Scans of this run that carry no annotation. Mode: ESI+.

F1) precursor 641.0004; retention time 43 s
206.192 41
280.071 45
445.948 50
498.798 46
501.939 38
538.447 38
542.440 46
544.143 43
551.007 38
602.022 66
603.090 39
622.032 46
623.034 39
641.006 100

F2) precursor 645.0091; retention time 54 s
118.964 30
217.104 42
218.081 34
312.979 34
337.964 44
352.990 30
362.976 35
390.826 39
498.985 34
591.445 40
602.274 34
604.480 36
626.000 32
645.007 100

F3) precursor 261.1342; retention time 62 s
143.124 61
151.133 64
179.988 70
191.051 59
197.127 59
205.902 36
215.141 59
224.982 75
225.100 50
232.987 77
238.979 100

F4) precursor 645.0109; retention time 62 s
265.945 62
329.088 46
390.813 50
418.935 85
433.082 46
435.792 56
461.201 40
509.215 67
547.535 44
562.960 48
564.959 52
578.611 48
589.036 69
603.029 100

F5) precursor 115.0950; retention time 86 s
90.948 100
99.022 79

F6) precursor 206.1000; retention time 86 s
130.067 13
132.083 14
146.059 44
155.976 6
160.073 6
161.959 7
170.063 7
175.002 6
178.916 8
181.960 8
183.967 10
187.960 7
188.070 100
189.077 15

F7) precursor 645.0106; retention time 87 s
173.872 38
245.944 40
252.036 43
281.061 40
395.129 57
450.743 41
459.476 35
514.597 43
551.992 53
568.631 47
582.115 50
589.101 35
641.490 47
645.010 100

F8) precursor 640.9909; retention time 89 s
153.154 85
167.044 82
188.918 61
288.049 76
366.686 100
440.108 82
452.786 94
470.902 88
479.418 76
512.875 73
521.885 88
542.006 79
555.991 67
601.830 73

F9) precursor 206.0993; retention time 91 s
115.053 11
118.066 18
119.071 4
130.064 9
132.081 5
144.080 6
146.059 56
147.065 5
160.074 6
170.062 12
171.062 6
186.995 5
188.070 100
189.076 30

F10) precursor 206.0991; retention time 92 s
117.069 4
118.063 8
143.074 8
144.077 8
146.059 39
147.063 7
159.092 6
188.072 100
189.074 23
206.100 6

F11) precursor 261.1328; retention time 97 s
132.101 30
162.054 5
184.990 8
195.000 11
214.108 6
216.021 8
216.944 6
222.866 5
236.980 5
250.078 7
258.921 6
259.073 6
261.134 100

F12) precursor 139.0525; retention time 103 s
91.023 7
95.051 6
100.989 15
104.030 10
111.972 7
113.041 12
116.929 9
126.043 30
134.975 7
137.016 7
139.052 100

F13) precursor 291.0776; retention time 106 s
102.050 11
114.055 9
199.044 11
204.012 12
207.055 15
222.019 8
231.086 30
245.052 9
256.942 10
263.896 11
270.033 9
280.884 10
289.087 96
291.078 100

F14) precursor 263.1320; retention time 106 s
261.130 100

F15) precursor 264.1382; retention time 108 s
123.116 33
145.016 24
151.090 51
179.183 49
195.004 36
217.899 41
239.077 29
262.130 100

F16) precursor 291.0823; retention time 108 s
118.088 8
133.015 9
177.001 8
184.101 8
195.876 10
205.015 9
207.051 14
221.069 18
231.088 26
249.027 13
249.143 10
254.975 9
289.088 100
291.084 87

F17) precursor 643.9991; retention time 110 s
167.026 67
259.944 65
308.832 81
312.867 65
336.954 72
384.923 63
399.718 58
415.131 65
494.036 86
532.538 72
604.220 58
616.012 86
625.596 58
641.006 100

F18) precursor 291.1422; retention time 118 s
114.947 8
128.072 12
140.923 8
162.019 10
164.077 13
227.068 8
227.197 8
238.917 8
250.052 7
250.972 10
254.069 7
267.889 7
289.088 14
291.143 100

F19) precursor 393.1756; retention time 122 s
127.076 8
135.075 7
144.101 6
155.971 10
167.083 9
179.043 12
184.089 7
261.132 15
312.944 8
350.013 9
360.836 9
382.030 11
391.177 12
393.172 100

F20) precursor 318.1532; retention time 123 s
87.046 15
89.062 8
114.092 7
158.011 6
200.037 6
208.051 7
217.127 6
220.124 7
233.145 8
272.998 7
275.008 7
303.150 8
316.214 15
318.153 100

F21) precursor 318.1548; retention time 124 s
89.060 7
153.111 9
165.106 9
176.092 9
187.066 10
211.053 9
231.013 12
264.926 8
272.086 10
275.109 17
297.054 8
316.057 9
316.210 33
318.151 100

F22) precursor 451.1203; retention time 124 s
112.078 10
146.066 10
213.138 11
287.144 7
340.970 11
359.078 8
391.059 13
400.055 11
402.034 11
431.170 13
449.122 10
449.177 8
449.304 12
451.124 100

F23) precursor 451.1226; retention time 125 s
103.039 8
146.063 7
150.102 11
195.076 8
209.097 9
277.098 9
314.840 11
318.167 7
331.183 7
332.176 12
364.915 8
389.967 7
413.929 8
451.122 100

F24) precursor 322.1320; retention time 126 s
95.053 11
149.042 11
175.125 12
207.058 26
208.073 12
251.095 13
261.131 12
262.139 20
277.100 19
282.011 12
285.103 13
307.129 11
309.132 12
320.139 100

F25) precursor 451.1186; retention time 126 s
84.080 8
141.934 8
157.109 8
235.028 9
251.060 10
252.061 9
259.103 9
271.019 8
287.164 8
301.202 10
343.085 9
375.161 8
449.181 9
451.120 100

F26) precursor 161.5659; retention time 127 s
100.991 11
113.035 19
117.039 13
122.039 7
126.044 52
127.046 8
128.040 6
137.013 10
139.052 100
139.181 7
145.019 7
148.056 34
149.059 7
158.130 4

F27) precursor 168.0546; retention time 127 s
84.959 14
103.024 4
104.964 4
107.079 4
123.045 4
126.046 30
133.032 4
135.047 4
139.054 36
142.038 4
146.044 4
147.036 7
155.041 3
168.055 100

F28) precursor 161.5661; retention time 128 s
100.990 28
113.039 8
122.041 9
126.045 55
138.955 8
139.051 100
139.076 11
139.982 8
141.049 16
146.959 7
148.058 56

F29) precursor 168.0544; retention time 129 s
79.018 2
84.960 3
104.031 1
117.038 2
122.043 1
125.988 1
126.045 7
139.016 1
139.051 9
143.997 2
146.042 1
148.057 11
163.031 1
168.056 100

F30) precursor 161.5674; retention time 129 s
100.991 16
104.031 9
104.989 7
105.030 7
113.036 23
117.038 10
126.045 34
135.055 9
139.052 100
145.019 9
146.018 5
148.057 36
159.086 5

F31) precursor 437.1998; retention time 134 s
105.012 6
142.078 6
163.126 7
255.125 7
267.157 6
277.107 7
305.164 9
309.029 7
338.996 6
349.185 19
373.230 6
399.029 7
435.206 6
437.201 100

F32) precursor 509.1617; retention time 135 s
89.060 6
125.066 5
174.971 7
215.091 8
327.206 10
349.181 6
366.752 6
373.049 7
374.140 5
379.654 5
425.728 6
459.457 7
494.104 7
509.165 100

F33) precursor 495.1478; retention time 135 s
151.094 5
161.061 5
208.912 7
235.123 5
291.003 5
321.202 5
325.142 5
368.139 5
371.205 6
415.100 6
447.067 6
451.269 5
492.194 7
495.150 100

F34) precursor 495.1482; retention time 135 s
142.936 4
148.113 4
151.114 6
281.104 4
311.713 4
331.056 4
343.328 4
353.202 4
359.224 4
360.983 5
375.201 8
451.036 4
493.149 7
495.150 100

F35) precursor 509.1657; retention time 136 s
143.036 4
184.000 4
203.067 5
206.045 4
239.088 7
268.075 5
311.164 4
348.171 5
349.185 4
374.888 4
395.136 4
413.063 5
507.139 10
509.162 100

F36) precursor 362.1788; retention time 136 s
174.115 5
179.088 7
204.072 6
211.099 8
235.087 6
256.055 7
279.060 5
301.066 8
315.192 6
320.029 12
320.196 6
330.924 7
360.200 6
362.178 100

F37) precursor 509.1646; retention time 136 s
133.085 7
191.118 5
199.029 4
207.999 5
277.111 5
315.033 5
376.959 5
427.143 5
429.172 14
450.215 5
464.165 7
470.859 5
506.149 6
509.165 100

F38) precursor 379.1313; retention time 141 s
207.053 8
233.069 7
247.082 4
251.077 6
277.094 8
319.138 24
377.142 100
379.134 79

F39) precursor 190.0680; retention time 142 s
99.973 7
126.046 7
130.086 7
133.019 5
139.052 26
143.003 6
144.044 29
146.057 5
148.054 6
161.061 39
163.029 7
165.984 5
168.054 10
190.067 100

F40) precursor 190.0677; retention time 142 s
119.001 7
126.048 12
133.015 8
133.962 7
139.058 8
139.984 7
144.045 39
149.964 6
161.066 25
174.109 10
190.065 100

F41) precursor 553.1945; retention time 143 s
165.013 5
221.081 5
260.091 5
287.144 9
357.105 5
393.212 8
451.051 5
462.167 4
473.194 10
478.585 5
550.188 5
550.306 7
550.535 6
553.191 100

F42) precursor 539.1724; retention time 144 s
162.797 2
195.058 2
244.126 2
253.157 2
331.950 2
419.225 13
437.234 3
438.242 2
481.190 2
503.258 2
519.908 2
522.407 2
536.232 2
539.174 100

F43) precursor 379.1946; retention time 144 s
94.078 9
144.098 8
177.021 6
198.116 5
277.043 6
277.097 5
319.132 19
337.981 7
342.071 6
348.179 6
356.998 5
362.170 8
377.143 50
379.198 100

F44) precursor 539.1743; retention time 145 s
146.077 4
176.098 3
180.121 4
235.986 3
283.154 3
310.362 4
322.032 4
361.048 3
370.210 4
419.221 12
424.970 3
435.210 4
440.256 4
539.177 100

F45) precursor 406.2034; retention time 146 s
175.079 6
188.074 8
216.949 5
262.134 6
319.112 7
319.147 10
323.197 5
337.209 8
343.145 9
362.192 6
363.152 8
371.084 7
377.812 9
406.205 100

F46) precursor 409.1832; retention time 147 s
301.132 2
363.246 2
407.188 36
409.184 100

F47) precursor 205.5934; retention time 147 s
138.979 8
139.050 42
145.018 12
148.057 9
161.065 100
163.028 20
174.071 21
181.037 18
182.993 6
183.079 76
184.085 10
185.075 8
187.031 6
189.044 13

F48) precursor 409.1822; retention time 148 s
349.183 10
407.188 100
409.181 74

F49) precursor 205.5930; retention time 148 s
118.999 4
126.044 8
139.051 19
140.058 4
145.018 18
148.055 15
152.061 6
161.064 100
163.028 25
174.065 5
181.035 13
183.078 72
184.080 7
189.044 17

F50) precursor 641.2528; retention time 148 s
89.060 18
133.085 17
156.011 9
177.113 9
271.031 12
371.227 100
372.232 17

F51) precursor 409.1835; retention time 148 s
349.184 13
407.189 100
409.186 12

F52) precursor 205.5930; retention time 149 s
137.012 6
139.053 53
143.000 7
145.018 16
148.057 18
161.066 87
163.027 17
174.073 10
179.034 7
183.079 100
189.044 35
190.046 9
194.017 6
196.771 7

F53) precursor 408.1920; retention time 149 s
349.184 60
350.187 12
351.188 3
408.193 100

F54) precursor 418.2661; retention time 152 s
103.040 39
115.069 20
167.039 21
175.098 25
191.096 24
219.764 20
224.196 26
283.186 28
295.180 35
353.187 34
363.163 100
399.188 49
416.204 28
418.270 21

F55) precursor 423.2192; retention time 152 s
110.069 4
160.102 4
182.081 5
305.149 3
329.154 4
347.176 4
362.069 4
366.153 4
393.221 4
421.089 4
421.165 79
421.239 4
423.222 100

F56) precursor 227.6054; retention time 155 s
126.046 6
139.053 9
145.016 7
161.064 52
163.027 14
183.078 54
189.044 18
203.029 4
204.905 4
205.092 100
206.102 4
207.055 44
225.061 5

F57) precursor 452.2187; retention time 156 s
393.209 52
394.214 8
452.218 100

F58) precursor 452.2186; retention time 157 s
393.209 49
394.213 7
452.218 100

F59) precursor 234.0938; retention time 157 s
113.033 10
139.051 8
145.015 7
146.045 16
147.036 8
152.058 8
161.065 28
183.078 16
196.088 9
203.078 7
205.091 28
207.054 9
212.083 7
234.094 100

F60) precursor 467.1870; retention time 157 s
407.188 14
465.194 100
467.187 74

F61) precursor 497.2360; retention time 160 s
157.103 1
166.039 1
178.121 1
231.063 1
252.066 1
287.118 1
295.096 1
297.115 1
390.672 1
451.213 1
494.253 1
495.239 16
497.235 100

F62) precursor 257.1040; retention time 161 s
138.033 16
139.031 15
147.037 44
158.974 10
160.046 27
161.043 13
178.996 10
182.057 22
204.072 11
205.010 13
226.085 13
235.088 12
249.045 20
257.102 100

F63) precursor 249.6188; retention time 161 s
139.051 8
145.018 18
161.065 21
163.028 14
174.073 11
181.039 7
183.078 17
189.043 21
196.085 11
205.092 44
207.054 43
227.105 100
228.105 4
233.069 30

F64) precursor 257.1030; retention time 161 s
89.062 20
146.038 25
147.040 37
160.046 58
179.001 20
182.060 37
183.083 14
204.069 20
205.015 18
234.090 16
235.090 14
249.044 25
251.041 13
257.104 100

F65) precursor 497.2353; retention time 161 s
437.237 13
495.241 100
497.237 51

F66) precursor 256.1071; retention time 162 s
147.038 23
161.065 13
179.013 7
183.082 20
200.009 8
203.076 7
205.015 18
205.090 40
206.093 7
207.054 7
227.106 25
228.108 7
249.044 8
256.107 100

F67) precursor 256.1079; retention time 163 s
133.016 5
145.016 5
146.054 5
161.067 26
163.026 5
168.054 12
178.999 5
183.082 8
203.073 7
205.091 16
207.056 6
227.104 11
251.087 5
256.108 100

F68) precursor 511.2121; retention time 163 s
189.042 4
233.065 6
409.175 3
451.212 11
452.217 4
453.213 3
509.158 4
509.222 74
511.211 100

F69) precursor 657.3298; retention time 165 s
123.118 3
155.067 3
189.142 4
227.052 3
254.101 3
329.981 3
356.187 3
361.092 3
519.102 3
525.293 13
536.235 3
636.002 4
655.294 5
657.330 100

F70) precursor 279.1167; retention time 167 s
89.058 56
146.041 51
147.038 58
160.046 56
168.055 46
178.999 40
182.059 69
183.056 31
183.077 46
204.071 30
205.013 35
257.100 30
277.095 58
279.120 100

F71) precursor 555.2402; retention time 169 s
437.238 6
495.243 14
553.163 4
553.247 100
555.241 55

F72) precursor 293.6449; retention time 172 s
89.060 14
145.018 17
161.063 33
163.028 37
174.072 18
189.043 44
196.085 13
205.089 18
207.055 47
233.068 52
249.118 55
251.081 55
271.130 100
277.095 37

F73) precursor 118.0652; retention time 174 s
91.054 4
118.065 100

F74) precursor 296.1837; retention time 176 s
80.055 26
87.045 6
89.060 100
102.068 27
111.073 11
124.080 21
133.087 90
146.093 15
155.100 21
177.113 22
199.128 4
221.140 8

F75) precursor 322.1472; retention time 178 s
89.059 13
146.042 19
160.052 15
160.992 16
163.029 16
182.078 17
188.114 19
189.043 14
203.082 16
207.040 16
218.099 16
227.104 15
248.088 15
322.146 100

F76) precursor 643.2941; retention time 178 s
87.048 7
134.087 7
286.994 6
377.235 6
430.182 6
458.028 6
525.282 6
570.325 9
583.305 15
589.059 6
623.344 6
640.411 6
641.298 65
643.296 100

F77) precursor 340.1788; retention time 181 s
89.059 1
104.058 1
120.049 1
133.085 1
166.088 1
177.111 1
193.063 1
219.106 1
305.747 1
337.671 1
338.175 5
338.673 2
340.179 100

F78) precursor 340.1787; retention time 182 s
89.061 2
133.087 1
166.086 1
171.108 1
178.080 2
188.099 1
189.116 1
204.145 1
210.119 1
325.997 1
329.691 1
337.678 1
338.169 4
340.179 100

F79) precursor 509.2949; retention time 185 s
89.061 11
133.066 9
151.040 7
157.076 6
177.113 7
227.062 6
284.089 6
319.157 6
359.195 9
392.206 7
394.808 7
433.163 6
507.278 100
509.296 99

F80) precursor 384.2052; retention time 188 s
89.060 8
133.087 3
144.077 3
166.091 4
177.112 2
188.103 3
210.118 2
232.124 1
359.689 1
373.216 2
373.720 2
381.699 6
382.199 2
384.205 100

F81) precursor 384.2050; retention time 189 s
89.060 9
133.085 4
134.090 1
135.101 1
144.079 2
166.090 4
177.111 1
188.104 4
233.071 1
373.215 1
373.717 3
381.698 3
382.199 4
384.205 100

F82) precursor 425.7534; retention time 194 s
89.060 100
133.086 98
144.078 39
166.090 61
177.112 52
188.105 57
210.114 51
221.139 26
232.129 33
254.139 22
403.210 20
406.247 19
417.238 93
417.742 28

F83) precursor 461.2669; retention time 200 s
87.043 9
89.060 100
133.085 91
144.078 27
155.100 10
166.091 41
177.112 43
188.105 31
199.125 14
210.116 18
221.137 23
232.131 11
243.150 8
461.266 10

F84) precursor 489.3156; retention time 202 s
89.060 79
133.085 100
144.078 35
166.089 39
177.112 48
188.103 46
210.118 24
232.127 25
254.141 20
276.157 16
480.803 30
483.279 85
483.781 18
487.262 31

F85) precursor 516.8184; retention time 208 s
89.060 86
102.069 22
111.072 8
117.092 10
124.081 15
133.085 100
134.090 8
155.099 32
175.099 12
177.112 66
199.125 24
221.139 32
243.145 7
265.168 7

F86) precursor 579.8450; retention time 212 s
87.043 16
89.061 61
133.086 100
144.076 15
166.089 13
177.113 42
221.139 17
254.146 21
568.857 13
571.330 32
571.832 12
572.327 11
577.364 13
579.843 61

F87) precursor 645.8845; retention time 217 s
89.061 52
133.086 51
144.078 9
177.112 17
210.121 8
221.141 9
276.159 10
634.885 14
635.396 16
637.375 32
637.878 19
643.407 30
643.909 24
645.887 100

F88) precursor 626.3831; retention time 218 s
89.061 32
102.068 6
124.082 8
133.086 50
155.099 7
177.113 36
199.126 17
221.139 21
243.152 9
265.164 8
541.010 8
623.032 100
624.036 23
626.377 10

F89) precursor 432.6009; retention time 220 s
80.056 54
87.053 15
89.061 61
102.068 33
124.082 79
133.086 88
134.088 18
155.101 64
166.091 19
177.110 100
188.099 11
221.135 33
233.126 10
250.152 10

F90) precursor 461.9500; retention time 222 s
80.055 20
87.045 15
89.060 65
102.068 27
124.081 37
133.085 100
134.088 6
146.095 19
155.100 41
164.105 6
177.113 49
188.105 7
199.123 7
221.139 14

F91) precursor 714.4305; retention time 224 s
87.043 25
89.059 100
117.090 22
133.085 84
146.095 17
166.092 14
177.110 48
221.133 29
243.152 18
265.168 27
703.412 21
711.925 94
712.423 46
712.929 31

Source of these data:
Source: Homo sapiens
Acquired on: maXis impact HD
This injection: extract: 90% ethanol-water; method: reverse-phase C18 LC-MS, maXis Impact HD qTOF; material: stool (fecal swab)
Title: American Gut Phase 1 - Metabolomics
Repository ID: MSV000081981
